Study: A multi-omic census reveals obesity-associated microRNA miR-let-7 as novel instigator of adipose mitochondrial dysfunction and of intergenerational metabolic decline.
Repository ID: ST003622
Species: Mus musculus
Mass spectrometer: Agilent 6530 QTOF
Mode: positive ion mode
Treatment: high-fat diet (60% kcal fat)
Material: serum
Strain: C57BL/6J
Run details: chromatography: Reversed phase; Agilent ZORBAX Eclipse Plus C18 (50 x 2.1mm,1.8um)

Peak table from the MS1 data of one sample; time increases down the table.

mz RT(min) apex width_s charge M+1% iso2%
509.223 4.53 8.3e2 3 - - -
195.991 4.53 8.0e2 3 - - -
374.224 4.53 7.2e2 3 - - -
432.733 4.53 2.5e3 3 - - -
474.253 4.53 1.7e3 2 1 24 -
435.211 4.53 1.5e3 3 - - -
798.689 4.53 1.0e3 3 - - -
136.050 4.53 9.0e2 3 - - -
100.156 4.53 7.8e2 7 - - -
68.993 4.53 7.4e2 2 - - -
139.964 4.53 7.1e2 4 - - -
346.191 4.54 1.4e3 2 - - -
282.105 4.54 1.3e3 1 - - -
932.128 4.54 1.3e3 2 - - -
178.124 4.54 8.8e2 7 - - -
539.266 4.55 3.6e3 2 1 24 -
775.382 4.55 3.5e3 3 - - -
931.802 4.55 1.5e3 3 3 102 -
110.015 4.55 8.0e2 6 - - -
444.244 4.55 3.0e3 2 - - -
584.277 4.55 2.4e3 2 - - -
449.201 4.55 1.6e3 2 - - -
470.802 4.55 1.0e3 2 - - -
145.041 4.55 7.5e2 3 - - -
990.730 4.55 7.0e2 2 - - -
151.039 4.55 6.7e2 2 - - -
569.315 4.56 3.2e3 2 1 32 -
977.995 4.56 3.2e3 2 - - -
937.632 4.56 1.2e3 3 - - -
782.182 4.56 8.9e2 2 - - -
940.595 4.56 8.6e2 2 - - -
412.206 4.56 8.5e2 3 - - -
976.997 4.56 2.4e3 3 - - -
216.138 4.56 2.3e3 3 - - -
982.737 4.56 2.1e3 2 2 93 -
982.481 4.56 1.3e3 2 2 144 -
122.964 4.56 1.3e3 15 - - -
916.012 4.56 1.1e3 2 - - -
988.232 4.56 8.4e2 2 - - -
937.432 4.56 7.1e2 1 - - -
780.891 4.57 3.7e3 2 2 105 -
304.080 4.57 1.4e3 3 - - -
642.454 4.57 1.2e3 2 - - -
937.835 4.57 8.9e2 2 - - -
910.019 4.57 8.9e2 2 - - -
782.400 4.57 8.4e2 3 - - -
910.224 4.57 7.5e2 3 - - -
321.730 4.57 7.4e2 2 - - -
909.636 4.57 7.1e2 3 - - -
646.880 4.57 2.5e3 2 - - -
647.024 4.57 2.1e3 3 - - -
454.744 4.57 1.1e3 2 - - -
791.881 4.57 1.0e3 2 2 110 -
909.813 4.57 8.6e2 2 - - -
190.087 4.57 8.3e2 2 - - -
906.027 4.58 3.8e3 3 - - -
647.160 4.58 2.1e3 2 - - -
647.016 4.58 1.7e3 4 - - -
916.223 4.58 1.0e3 2 - - -
763.510 4.58 1.0e3 3 3 94 -
504.297 4.58 9.5e2 3 - - -
915.813 4.58 8.0e2 2 - - -
170.118 4.58 4.0e3 2 - - -
188.128 4.58 3.5e3 2 - - -
763.676 4.58 9.4e2 1 - - -
226.102 4.59 2.9e3 2 - - -
175.034 4.59 1.3e3 3 - - -
372.223 4.59 1.2e3 2 - - -
830.429 4.60 3.3e3 2 2 103 -
346.184 4.60 2.5e3 2 - - -
924.018 4.60 1.2e3 13 - - -
195.995 4.60 8.0e2 5 - - -
578.339 4.60 3.6e3 2 1 34 -
346.187 4.60 2.4e3 2 - - -
957.642 4.60 1.8e3 2 - - -
841.422 4.60 1.1e3 2 2 89 -
402.267 4.60 9.3e2 2 - - -
204.123 4.61 2.5e3 3 - - -
383.113 4.61 2.3e3 3 - - -
613.341 4.61 2.2e3 2 - - -
179.512 4.61 1.9e3 3 - - -
358.008 4.61 1.8e3 2 - - -
583.292 4.61 1.6e3 3 - - -
267.042 4.61 1.4e3 3 - - -
957.840 4.61 1.3e3 3 - - -
242.071 4.61 1.2e3 3 - - -
958.046 4.61 1.1e3 1 - - -
876.440 4.61 9.5e2 2 2 95 -
301.021 4.61 4.3e3 3 - - -
316.988 4.61 4.0e3 2 - - -
165.092 4.61 3.6e3 2 - - -
579.048 4.61 3.0e3 2 - - -
77.039 4.61 2.8e3 2 - - -
488.269 4.61 2.1e3 2 1 28 -
569.095 4.61 1.9e3 1 - - -
563.077 4.61 1.7e3 2 - - -
171.525 4.61 1.2e3 2 - - -
957.436 4.61 1.2e3 2 - - -
226.107 4.62 4.1e3 2 - - -
116.071 4.62 3.6e3 2 - - -
167.108 4.62 1.1e3 3 - - -
527.130 4.62 1.1e3 2 - - -
493.227 4.62 1.0e3 2 - - -
333.032 4.62 9.4e2 3 - - -
100.156 4.62 6.7e2 10 - - -
225.112 4.62 4.3e3 2 - - -
714.347 4.62 2.5e3 2 1 44 -
692.367 4.62 1.8e3 2 - - -
327.156 4.62 8.1e2 3 - - -
326.161 4.63 3.3e3 2 - - -
174.113 4.63 2.6e3 2 - - -
156.101 4.63 1.0e3 1 - - -
183.102 4.63 9.5e2 3 - - -
114.068 4.63 3.3e3 25 - - -
140.067 4.63 1.5e3 2 - - -
158.962 4.63 1.3e3 11 - - -
128.109 4.63 1.2e3 2 - - -
147.076 4.63 8.5e2 7 - - -
199.093 4.63 7.0e2 4 - - -
146.980 4.64 1.1e3 17 - - -
419.314 4.64 7.5e2 25 - - -
622.363 4.64 2.0e3 2 1 30 -
627.320 4.64 1.1e3 2 - - -
179.994 4.64 7.6e2 3 - - -
652.409 4.65 2.9e3 2 - - -
843.403 4.65 1.4e3 2 1 44 -
316.211 4.65 1.2e3 4 - - -
657.366 4.65 1.1e3 2 - - -
475.323 4.65 1.1e3 2 - - -
145.046 4.65 8.4e2 2 - - -
627.971 4.66 3.1e3 3 3 124 -
295.122 4.66 1.1e3 3 - - -
963.443 4.66 8.7e2 2 - - -
318.183 4.66 8.5e2 2 - - -
952.447 4.66 2.0e3 2 2 111 -
655.789 4.66 1.1e3 2 - - -
734.374 4.66 7.9e2 1 - - -
627.977 4.67 2.9e3 3 3 136 -
449.180 4.67 2.4e3 2 - - -
532.298 4.67 1.3e3 2 - - -
179.990 4.67 7.5e2 6 - - -
100.159 4.67 7.2e2 2 - - -
137.133 4.67 3.8e3 3 1 13 -
81.071 4.67 2.2e3 3 - - -
632.344 4.67 1.9e3 2 1 43 -
654.325 4.67 1.7e3 1 - - -
655.302 4.67 1.4e3 3 - - -
130.048 4.67 7.0e2 1 - - -
304.213 4.68 2.8e3 2 - - -
178.124 4.68 8.2e2 4 - - -
76.041 4.68 2.6e3 2 - - -
136.053 4.68 9.1e2 3 - - -
523.274 4.69 2.8e3 2 2 43 -
251.104 4.69 2.8e3 2 - - -
696.429 4.69 2.1e3 1 1 32 -
443.323 4.69 1.4e3 1 - - -
666.392 4.69 1.3e3 1 - - -
359.717 4.69 8.0e2 2 - - -
389.182 4.69 8.0e2 2 - - -
167.015 4.69 7.4e2 2 - - -
384.222 4.69 7.2e2 2 - - -
229.042 4.70 2.9e3 6 - - -
614.344 4.70 1.8e3 2 - - -
102.014 4.70 1.5e3 3 - - -
169.086 4.70 1.5e3 2 - - -
304.208 4.70 9.0e2 2 - - -
136.052 4.70 8.7e2 5 - - -
132.102 4.71 3.0e3 3 - - -
352.166 4.71 2.9e3 2 - - -
86.097 4.71 1.6e3 2 - - -
209.079 4.71 1.2e3 2 - - -
269.063 4.71 8.3e2 2 - - -
223.990 4.71 8.0e2 3 - - -
763.430 4.71 7.8e2 2 - - -
128.107 4.71 3.5e3 2 - - -
156.102 4.71 3.1e3 2 - - -
827.396 4.71 2.0e3 2 1 48 19
103.956 4.71 6.7e2 13 - - -
947.567 4.72 3.6e3 2 1 54 -
266.136 4.72 3.2e3 2 - - -
226.144 4.72 3.1e3 2 - - -
849.378 4.72 2.2e3 2 1 48 -
800.849 4.72 2.2e3 2 2 108 -
417.128 4.72 2.0e3 2 - - -
328.117 4.73 1.9e3 2 - - -
740.461 4.73 1.4e3 2 - - -
116.070 4.73 1.3e3 5 - - -
190.034 4.73 8.4e2 5 - - -
90.507 4.73 7.5e2 5 - - -
324.996 4.73 2.3e3 2 - - -
924.014 4.73 1.3e3 15 - - -
232.988 4.73 1.2e3 3 - - -
371.133 4.74 2.8e3 3 1 24 -
274.179 4.74 2.6e3 2 - - -
207.060 4.74 1.7e3 2 - - -
861.383 4.74 1.2e3 2 1 64 -
883.371 4.74 1.2e3 2 - - -
121.140 4.74 3.3e3 10 - - -
109.101 4.74 1.7e3 5 - - -
127.112 4.75 1.9e3 5 - - -
